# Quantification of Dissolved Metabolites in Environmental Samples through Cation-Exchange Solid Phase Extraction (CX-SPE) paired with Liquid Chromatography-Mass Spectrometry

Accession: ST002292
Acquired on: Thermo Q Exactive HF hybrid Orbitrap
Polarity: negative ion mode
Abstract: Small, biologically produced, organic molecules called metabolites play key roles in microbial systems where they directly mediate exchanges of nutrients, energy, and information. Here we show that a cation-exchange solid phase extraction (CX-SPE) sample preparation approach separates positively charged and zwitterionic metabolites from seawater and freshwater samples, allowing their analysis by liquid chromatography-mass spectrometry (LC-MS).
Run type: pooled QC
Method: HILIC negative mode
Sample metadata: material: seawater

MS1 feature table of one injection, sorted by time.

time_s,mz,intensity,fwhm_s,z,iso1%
1267,96.969,1.6e5,385,-,-
1267,83.032,4.1e4,87,-,-
1267,189.089,3.6e4,6,-,-
1268,400.869,2.2e5,114,-,-
1268,211.074,7.6e4,62,-,-
1268,143.036,7.3e4,60,-,-
1268,542.800,3.7e4,19,-,-
1268,149.083,3.6e4,24,-,-
1269,92.033,9.5e4,77,-,-
1269,251.106,4.0e4,46,-,-
1269,118.951,4.0e4,129,-,-
1270,85.028,9.5e4,179,-,-
1270,206.068,5.5e4,75,-,-
1271,132.867,5.5e4,63,-,-
1271,110.071,4.1e4,57,-,-
1272,200.094,1.0e5,80,-,-
1272,211.277,4.0e4,43,-,-
1273,210.079,1.4e5,79,-,-
1273,61.036,7.3e4,23,-,-
1273,61.998,5.9e4,21,-,-
1273,167.046,5.6e4,23,-,-
1273,61.027,5.0e4,10,-,-
1273,215.069,4.9e4,27,-,-
1273,238.109,4.9e4,37,-,-
1273,190.955,4.8e4,92,-,-
1273,190.081,4.7e4,50,-,-
1273,99.925,4.6e4,23,-,-
1273,93.018,4.5e4,55,-,-
1273,476.829,4.1e4,28,-,-
1273,119.048,3.4e4,15,-,-
1274,154.959,4.0e4,38,-,-
1275,268.925,1.5e5,163,-,-
1275,61.010,4.1e4,19,-,-
1275,282.112,3.3e4,6,-,-
1276,101.023,2.7e5,220,-,-
1276,132.039,6.2e4,51,-,-
1276,137.071,4.9e4,57,-,-
1277,110.043,1.9e5,74,-,-
1277,133.059,1.6e5,57,-,-
1277,184.063,1.6e5,58,-,-
1277,158.055,6.9e4,16,-,-
1277,102.055,5.3e4,120,-,-
1277,227.105,5.0e4,46,-,-
1277,231.100,5.0e4,27,-,-
1277,88.039,3.8e4,61,-,-
1277,170.072,3.7e4,15,-,-
1277,163.070,3.7e4,15,-,-
1277,174.042,3.7e4,18,-,-
1277,269.117,3.6e4,55,-,-
1278,185.047,7.9e4,52,-,-
1278,113.024,4.8e4,53,-,-
1279,61.002,1.1e5,12,-,-
1279,122.024,6.5e4,34,-,-
1279,189.042,6.2e4,17,-,-
1279,320.897,4.7e4,34,-,-
1279,108.028,4.5e4,44,-,-
1279,149.072,4.4e4,32,-,-
1279,210.932,3.4e4,13,-,-
1280,129.091,1.2e5,327,-,-
1280,134.865,3.8e4,53,-,-
1280,150.962,3.6e4,32,-,-
1281,217.085,3.8e4,30,-,-
1282,146.055,1.0e5,57,-,-
1282,125.071,5.4e4,57,-,-
1282,234.100,4.5e4,50,-,-
1283,135.056,1.9e5,81,-,-
1283,110.024,1.3e5,64,-,-
1283,180.078,9.5e4,87,-,-
1283,117.045,9.3e4,53,-,-
1283,158.072,9.1e4,71,-,-
1283,217.073,8.4e4,53,-,-
1283,122.072,7.0e4,57,-,-
1283,197.083,5.2e4,52,-,-
1283,122.054,5.1e4,67,-,-
1283,111.937,5.1e4,47,-,-
1283,107.061,4.9e4,19,-,-
1283,160.070,4.8e4,54,-,-
1284,334.897,2.5e5,190,-,-
1284,190.073,2.3e5,101,-,-
1284,191.057,1.7e5,58,-,-
1284,143.107,1.4e5,540,-,-
1284,156.056,1.1e5,64,-,-
1284,109.941,1.0e5,71,-,-
1284,114.935,7.0e4,16,-,-
1284,123.030,6.2e4,17,-,-
1284,227.058,3.9e4,9,-,-
1285,202.073,2.6e5,117,-,-
1285,89.014,2.2e5,52,-,-
1285,150.030,2.2e5,53,-,-
1285,201.078,2.0e5,53,-,-
1285,174.067,1.4e5,58,-,-
1285,112.985,1.4e5,233,-,-
1285,185.083,1.1e5,83,-,-
1285,164.082,1.1e5,167,-,-
1285,203.094,1.1e5,53,-,-
1285,177.042,9.8e4,63,-,-
1285,176.083,8.1e4,93,-,-
1285,181.073,6.2e4,49,-,-
1285,145.040,4.9e4,13,-,-
1285,215.057,4.6e4,63,-,-
